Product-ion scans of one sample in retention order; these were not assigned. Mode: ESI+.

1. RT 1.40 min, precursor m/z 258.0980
[108.1109   3, 168.0446   3, 183.1183   2, 186.1790   2, 195.1064   3, 197.9251   6, 199.0537   4, 200.1190   3, 213.1687   13, 223.1935   7, 230.2500   3, 240.2306   29, 241.2145   100]

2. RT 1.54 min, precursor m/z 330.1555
[145.1500   6, 167.1739   6, 169.1599   7, 186.1433   19, 207.2252   16, 213.1445   6, 220.1295   5, 253.1506   8, 254.2836   6, 255.0577   7, 256.2120   6, 267.2599   9, 268.2313   3, 270.2006   13, 271.1641   6, 272.1186   4, 285.2204   6, 288.1124   4, 294.1375   5, 295.1808   23, 312.0712   20, 313.1620   100]

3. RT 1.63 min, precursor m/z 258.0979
[113.1033   4, 186.1456   4, 192.1662   2, 199.0255   4, 199.8717   4, 211.1475   3, 212.1608   10, 213.1483   11, 215.9639   3, 217.0677   2, 223.1086   18, 240.1830   24, 241.1408   100]

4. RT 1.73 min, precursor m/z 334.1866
[97.0741   35, 99.1087   15, 101.1100   39, 109.1414   11, 111.1132   16, 113.0350   38, 115.1288   17, 121.1276   10, 123.1061   17, 149.1710   29, 157.1245   16, 167.1501   20, 169.1561   35, 171.0565   36, 204.0720   12, 257.1674   13, 271.1724   10, 274.2450   7, 275.0439   8, 298.9978   24, 316.0782   38, 317.1314   100]

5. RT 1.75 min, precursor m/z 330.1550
[169.0964   8, 186.0769   14, 196.2110   4, 207.1851   8, 211.0284   6, 219.1627   3, 248.9327   4, 253.1328   21, 256.1028   6, 267.1799   4, 269.7409   14, 271.1122   5, 272.0702   7, 285.1187   6, 286.8946   3, 288.1270   6, 289.0420   3, 295.1332   14, 302.1909   5, 310.8284   4, 312.1044   30, 313.1158   100]

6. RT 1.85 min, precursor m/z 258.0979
[138.0942   3, 147.0555   3, 185.8969   3, 198.1301   4, 200.1064   5, 212.2021   2, 214.1562   2, 216.0248   6, 217.0565   5, 221.1386   2, 223.0374   15, 230.2467   4, 232.0843   2, 239.2004   4, 240.2296   29, 241.1724   100, 242.9761   2]

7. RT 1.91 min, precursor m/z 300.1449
[97.1198   4, 112.0283   3, 169.0739   2, 198.2385   3, 200.1479   2, 210.0788   4, 211.2126   3, 237.2140   5, 241.0551   6, 242.0214   4, 243.2480   3, 244.2186   2, 253.1516   2, 254.1925   8, 255.1962   5, 256.1007   5, 259.2288   3, 264.2808   3, 265.1777   9, 268.2320   2, 282.2786   52, 283.1762   100]

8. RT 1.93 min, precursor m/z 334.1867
[97.0247   31, 99.0542   21, 101.0595   43, 109.1490   8, 111.1316   19, 113.1279   30, 115.0929   35, 123.1046   18, 149.1176   33, 157.1920   11, 167.0941   25, 169.0980   33, 171.1909   35, 173.1687   8, 229.1515   7, 257.2670   12, 271.0831   7, 274.0795   9, 289.1249   7, 299.1461   15, 316.2856   29, 317.2000   100]

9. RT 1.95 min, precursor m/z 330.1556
[145.0574   3, 183.1848   3, 186.0287   9, 197.0994   3, 203.1080   3, 207.1438   4, 225.1769   3, 249.2232   3, 253.1013   6, 254.0594   3, 258.0251   5, 267.1607   9, 268.1599   3, 270.2442   6, 272.1750   6, 285.1639   7, 289.0504   5, 294.1454   5, 295.1318   11, 312.1461   17, 313.0892   100, 313.7006   4]

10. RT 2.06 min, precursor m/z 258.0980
[154.1719   2, 168.1029   2, 194.0645   2, 200.0578   8, 212.1833   6, 213.1657   7, 222.9166   9, 230.2498   3, 240.1459   27, 241.1292   100]

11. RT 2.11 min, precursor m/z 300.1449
[138.1164   3, 167.0390   2, 170.1837   3, 181.1705   2, 195.0699   3, 206.0842   2, 207.0181   4, 212.1610   6, 224.2852   5, 240.2331   6, 241.1898   6, 242.1343   2, 254.1548   2, 255.2335   3, 258.2781   7, 259.0090   9, 265.1481   4, 272.1629   5, 282.2268   36, 283.1490   100]

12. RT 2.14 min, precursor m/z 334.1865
[99.0415   21, 101.1003   25, 109.0616   16, 111.0841   10, 113.0528   19, 115.1170   20, 131.0448   12, 141.1519   10, 149.1112   20, 155.1391   12, 157.0884   15, 167.0665   27, 169.0161   25, 171.0804   34, 204.1416   10, 257.1913   17, 271.2200   11, 274.0909   13, 298.2417   11, 299.1584   32, 316.2148   28, 317.1987   100]

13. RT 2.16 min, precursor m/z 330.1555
[145.1345   3, 169.0763   10, 181.1497   4, 186.1362   13, 207.1497   11, 213.1331   3, 242.0844   4, 253.1493   8, 255.2610   8, 256.2043   8, 259.2102   5, 270.1753   13, 271.0403   7, 284.3274   6, 285.1149   7, 287.0081   4, 294.1964   5, 295.2415   15, 299.0088   4, 312.2129   23, 313.1336   100, 313.9027   5]

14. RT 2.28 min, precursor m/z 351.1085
[162.2114   6, 163.1856   11, 164.1025   4, 171.0482   11, 191.1281   7, 192.0814   8, 193.1367   8, 210.1259   100, 211.1924   55, 218.1812   8, 229.2600   4, 291.3464   4, 293.1183   10, 303.3006   12, 304.3422   26, 305.2661   10, 308.1304   15, 315.2465   5, 330.3854   6, 331.2693   30, 332.3156   50, 333.2251   43]

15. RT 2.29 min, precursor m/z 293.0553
[197.0799   39, 215.0724   100, 243.0039   14, 261.0191   98, 275.0331   63]

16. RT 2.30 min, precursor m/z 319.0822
[96.9359   5, 99.0442   8, 110.0649   100, 111.0683   10, 132.0789   7, 133.0848   8, 162.1107   8, 163.1172   34, 164.1228   9, 191.0904   6, 192.0957   10, 228.9963   5, 271.1684   14, 272.1750   31, 273.1799   19, 290.1939   5, 315.1987   5]

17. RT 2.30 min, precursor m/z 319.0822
[97.0811   8, 133.1475   23, 157.1641   10, 162.1981   9, 164.1975   16, 175.1859   9, 201.0103   8, 221.2647   48, 243.2217   17, 259.0613   38, 261.0664   10, 271.2202   35, 272.1216   44, 273.1473   38, 276.1273   8, 283.1483   27, 287.1804   16, 291.1387   16, 299.1730   41, 300.1191   97, 301.1597   100, 302.1722   34]

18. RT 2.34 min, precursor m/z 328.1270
[89.0692   8, 114.0774   25, 133.0822   13, 134.1253   11, 177.1274   7, 178.1869   8, 196.0110   3, 215.2335   2, 222.1807   9, 239.2274   3, 240.1702   3, 268.1410   5, 282.0687   2, 283.1541   11, 284.2428   4, 285.2203   4, 293.2229   10, 296.2144   3, 310.1970   23, 311.1874   100]

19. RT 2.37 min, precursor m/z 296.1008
[114.1396   15, 133.1235   3, 150.1657   37, 177.1834   2, 191.1371   3, 199.1121   6, 210.1823   2, 218.2034   3, 220.0608   3, 221.1470   5, 221.9842   5, 236.2265   10, 243.1759   5, 246.0249   3, 250.2402   5, 251.2461   4, 252.1963   3, 264.1185   16, 268.3128   2, 278.0650   44, 279.1077   100, 279.7157   5]

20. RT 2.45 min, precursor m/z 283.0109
[90.0041   1, 118.8978   1, 123.0821   2, 133.0271   55, 164.9989   2, 166.1183   3, 177.1035   49, 195.1568   8, 200.9345   2, 207.1121   3, 208.2242   2, 221.1694   2, 223.1674   7, 225.1853   2, 239.0865   6, 251.0834   2, 265.0726   11, 266.0536   3, 283.0135   100]

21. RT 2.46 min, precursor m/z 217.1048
[85.1057   3, 96.9414   4, 113.0086   11, 119.0892   39, 120.0918   14, 126.9079   11, 131.9152   4, 137.0200   4, 141.1743   11, 152.0934   28, 153.1016   31, 155.0825   19, 156.9800   14, 158.0726   28, 159.2039   14, 165.1637   3, 169.1196   20, 173.1244   60, 174.1201   45, 175.2236   22, 199.2343   100, 200.0888   11]

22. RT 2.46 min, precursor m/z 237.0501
[87.0237   7, 118.9507   28, 123.0811   3, 131.0028   3, 149.1832   2, 162.0289   10, 163.0952   4, 173.1096   5, 177.0712   7, 179.2323   3, 201.1660   2, 204.9822   100, 209.0718   4, 219.1096   28, 220.1113   6]

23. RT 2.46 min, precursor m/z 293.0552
[97.0048   54, 101.0596   11, 117.0101   6, 119.0703   17, 128.9536   62, 147.0207   4, 149.0363   11, 158.0303   100, 161.0329   3, 165.0314   5, 167.0467   13, 183.0418   3, 197.0575   48, 215.0682   43, 243.0184   15]

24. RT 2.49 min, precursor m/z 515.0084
[104.9922   33, 186.9955   100, 268.9988   49]

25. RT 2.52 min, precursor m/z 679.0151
[104.9921   10, 186.9955   46, 268.9988   100]

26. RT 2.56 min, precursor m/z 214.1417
[111.0584   7, 113.1184   20, 124.0530   15, 137.9285   28, 139.1437   19, 150.1703   100, 152.0801   16, 155.1685   38, 158.1107   11, 170.0466   6, 171.2035   10, 181.0625   27, 182.2103   46, 184.1135   15, 186.1311   33, 195.2058   44, 196.1981   29, 197.1103   63]

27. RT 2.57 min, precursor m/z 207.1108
[97.1024   8, 103.0046   7, 131.1050   21, 133.0617   11, 135.0556   3, 139.0900   6, 143.0505   4, 149.0881   37, 161.1444   28, 163.0724   3, 165.1267   17, 171.1273   4, 172.1100   3, 173.0856   10, 174.9360   19, 178.1736   5, 189.1992   100]

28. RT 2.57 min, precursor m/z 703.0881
[350.9677   67, 382.9803   100, 538.9091   8, 620.9351   13]

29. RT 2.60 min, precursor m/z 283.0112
[89.0529   58, 111.0836   3, 119.0284   4, 133.1126   94, 135.0229   4, 143.0331   5, 153.1902   3, 177.1408   100, 180.0049   4, 195.1594   13, 201.0810   3, 208.1942   12, 209.1276   9, 221.0727   13, 223.1632   26, 238.1601   4, 239.0931   13, 247.1474   6, 250.1952   3, 251.2069   13, 265.2560   31, 266.2058   7]

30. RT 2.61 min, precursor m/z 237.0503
[104.0125   5, 119.0075   16, 123.1584   3, 131.0845   5, 147.1148   3, 149.1575   5, 151.1129   2, 159.1143   4, 162.1384   11, 163.1741   13, 171.1068   4, 173.1364   9, 177.1966   7, 179.2280   9, 191.1584   5, 193.1796   3, 195.1706   4, 201.1863   8, 205.0522   100, 209.1876   4, 219.1363   53, 220.2260   4]

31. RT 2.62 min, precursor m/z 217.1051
[97.0759   12, 109.1245   5, 119.1601   5, 127.0240   4, 129.0253   16, 131.1368   4, 135.1618   12, 153.0987   3, 155.0941   39, 157.1240   17, 161.1814   4, 173.1712   69, 181.0924   3, 184.0141   5, 189.1977   16, 199.1781   100, 199.9687   4]

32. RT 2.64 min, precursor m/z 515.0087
[104.9923   33, 186.9956   100, 268.9990   47]

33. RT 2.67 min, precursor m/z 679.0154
[104.9921   11, 186.9956   50, 268.9988   100]

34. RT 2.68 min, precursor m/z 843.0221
[514.9691   19, 596.9369   6, 678.0097   6, 679.0009   100, 760.9406   40]

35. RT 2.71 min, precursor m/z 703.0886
[350.9879   62, 382.9830   100, 538.1118   3, 538.9647   47, 620.9583   68]

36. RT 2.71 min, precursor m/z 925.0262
[515.0673   2, 596.9387   11, 678.9986   9, 760.9757   100, 842.9755   77]

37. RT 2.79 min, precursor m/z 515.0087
[104.9923   34, 186.9958   100, 268.9991   45]

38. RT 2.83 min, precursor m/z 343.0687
[123.0364   4, 136.9328   5, 138.0992   4, 181.1062   6, 183.1003   5, 195.0842   5, 197.0576   9, 198.0551   29, 211.0489   12, 213.2002   5, 221.1436   3, 255.2059   30, 261.1717   19, 269.1908   9, 281.1609   6, 283.0880   5, 285.1690   3, 301.2368   3, 307.1669   7, 311.0518   100, 324.3841   3, 325.2942   13]

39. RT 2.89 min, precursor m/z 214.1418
[102.1220   8, 111.1367   6, 123.1280   4, 139.0779   3, 143.8739   7, 150.1518   4, 153.1567   5, 156.9106   5, 158.1509   71, 164.1998   5, 168.2005   55, 177.2206   6, 178.1683   51, 179.1781   18, 182.1357   18, 184.1852   3, 195.9632   100, 199.2439   4]

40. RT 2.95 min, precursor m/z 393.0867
[317.1781   2, 318.1988   12, 336.9973   100, 375.1817   5, 393.0878   23]

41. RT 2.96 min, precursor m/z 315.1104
[165.1643   8, 187.1523   27, 209.1780   10, 216.1801   6, 217.2065   10, 226.2028   22, 227.1341   9, 241.2260   6, 244.2303   7, 245.2419   7, 255.1992   26, 256.1558   7, 257.2065   7, 269.2230   29, 272.2447   5, 273.2641   13, 279.1943   9, 283.1609   31, 287.3292   9, 296.2979   11, 297.1983   100, 298.2115   24]

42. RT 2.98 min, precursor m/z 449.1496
[260.9928   8, 337.0244   55, 393.0870   100, 449.1495   13]

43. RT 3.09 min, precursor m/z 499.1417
[189.0314   19, 198.9925   16, 213.0083   13, 245.0941   26, 331.0863   3, 387.0164   30, 443.0789   100, 499.1414   11]

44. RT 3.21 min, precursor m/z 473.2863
[125.1254   3, 184.2217   4, 302.1949   8, 326.1915   2, 333.1595   16, 373.1786   100, 374.2584   3, 399.1069   2, 409.1991   4, 413.2001   2, 415.2080   2, 417.1977   7, 426.2722   15, 455.1761   11, 456.2586   2]

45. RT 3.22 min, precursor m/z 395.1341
[113.0199   16, 185.0436   34, 201.0768   20, 215.1811   10, 225.1080   7, 239.0628   13, 243.0886   56, 253.1873   11, 257.1249   8, 275.1389   23, 277.0928   14, 287.1270   8, 301.0618   28, 309.1164   12, 319.1099   100, 331.1196   12, 333.1024   12, 335.1203   14, 339.1242   8, 351.2029   10, 363.0798   33, 377.1034   72]

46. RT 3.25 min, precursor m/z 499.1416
[189.0314   24, 198.9925   20, 213.0082   3, 245.0941   33, 387.0164   31, 443.0792   100, 499.1415   9]

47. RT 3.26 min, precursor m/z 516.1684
[110.0007   7, 133.0874   7, 189.0281   11, 214.9097   6, 235.2656   6, 250.1513   10, 284.8887   7, 387.0186   10, 387.6671   8, 401.2147   100, 443.0799   49, 449.6766   6, 499.1312   10]

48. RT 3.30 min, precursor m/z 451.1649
[331.1295   4, 377.0513   2, 387.1993   51, 394.3465   3, 395.1426   100, 433.1535   52]

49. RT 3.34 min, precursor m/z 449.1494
[147.1172   5, 260.9928   26, 337.0240   55, 347.1183   2, 393.0867   100, 449.1499   37]

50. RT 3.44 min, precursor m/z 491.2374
[353.2684   21, 377.2749   2, 379.2198   3, 393.0757   19, 406.1665   4, 431.2375   3, 433.3039   5, 435.0854   37, 435.9514   2, 445.1997   13, 449.0983   100, 455.3347   4, 463.2285   4, 473.2897   10, 474.1780   6]

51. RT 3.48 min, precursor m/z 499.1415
[189.0314   25, 198.9925   20, 245.0942   34, 387.0166   32, 443.0792   100, 499.1417   8]

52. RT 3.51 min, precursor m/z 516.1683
[99.9137   6, 119.9626   6, 123.0038   6, 143.8724   7, 160.9615   6, 189.0304   9, 198.9924   9, 245.0919   15, 264.9104   7, 344.2116   6, 387.0151   16, 397.8619   6, 401.2143   34, 413.7227   8, 443.0799   100, 468.3221   6, 499.1395   20, 512.9542   7]

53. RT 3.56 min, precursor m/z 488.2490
[123.1162   6, 159.1532   2, 184.1856   2, 216.0874   89, 234.0511   4, 274.1275   100, 298.1713   8, 300.2442   2, 356.1935   6, 431.0879   2, 432.1251   3, 440.1688   10, 453.3550   2, 470.4067   5, 471.3474   47, 482.1031   17]

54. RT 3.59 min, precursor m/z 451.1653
[331.2056   5, 377.2016   2, 387.1741   48, 395.0598   100, 433.1455   52]

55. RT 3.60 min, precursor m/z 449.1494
[159.0765   3, 260.9927   15, 269.1309   3, 337.0243   38, 353.1873   3, 392.1109   12, 393.0846   100]

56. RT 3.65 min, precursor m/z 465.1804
[331.1783   4, 377.0879   2, 387.1771   63, 408.2066   4, 409.1299   43, 433.1427   100, 433.7804   3, 465.1826   2]

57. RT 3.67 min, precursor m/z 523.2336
[311.1477   5, 361.3304   3, 393.2854   5, 421.2261   3, 423.2351   5, 433.3391   3, 435.2861   4, 438.1157   3, 449.1440   8, 463.1192   39, 464.1809   5, 465.2188   100, 467.1765   11, 477.3696   6, 478.6591   4, 479.3398   8, 487.3589   6, 491.2667   5, 504.5134   8, 505.3072   29, 506.3010   14, 514.7819   4]

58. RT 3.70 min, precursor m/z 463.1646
[275.0084   13, 351.0397   18, 407.1025   100, 463.1700   76]

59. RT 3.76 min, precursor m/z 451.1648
[331.1460   4, 377.2070   2, 387.1918   52, 394.4333   5, 395.1105   100, 433.1917   48]

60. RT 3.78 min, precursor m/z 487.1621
[374.9094   3, 386.8786   4, 399.2195   2, 405.2116   10, 406.3025   6, 407.2470   6, 427.0363   9, 428.4027   3, 429.1398   5, 430.1161   16, 431.0560   100, 439.8841   27, 440.7885   3, 451.2677   3, 452.2956   2, 455.2531   5, 468.3354   3, 469.2424   18, 470.3275   4, 476.3102   4, 481.4410   5, 482.0778   4]

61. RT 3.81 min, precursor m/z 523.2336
[123.1033   3, 190.1694   3, 266.2833   3, 367.3115   3, 393.2834   5, 425.2620   3, 433.2650   3, 435.4461   5, 441.2617   3, 451.1199   3, 463.2684   19, 465.1076   100, 467.3567   5, 479.1118   4, 480.3730   2, 487.3593   4, 491.3076   2, 504.6535   8, 505.3630   13, 506.3103   17, 508.5666   3, 514.8810   3]

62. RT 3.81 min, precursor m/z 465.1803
[331.1429   4, 377.1052   3, 387.1867   65, 408.2696   3, 409.1441   34, 433.1646   100]

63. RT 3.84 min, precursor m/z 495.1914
[369.2138   14, 439.1517   100, 440.0999   2]

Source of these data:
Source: Homo sapiens
Acquired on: LTQ Velos ETD
Method: lipidomics LC-MS/MS positive mode
Clinical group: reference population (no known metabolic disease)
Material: cerebrospinal fluid
Study: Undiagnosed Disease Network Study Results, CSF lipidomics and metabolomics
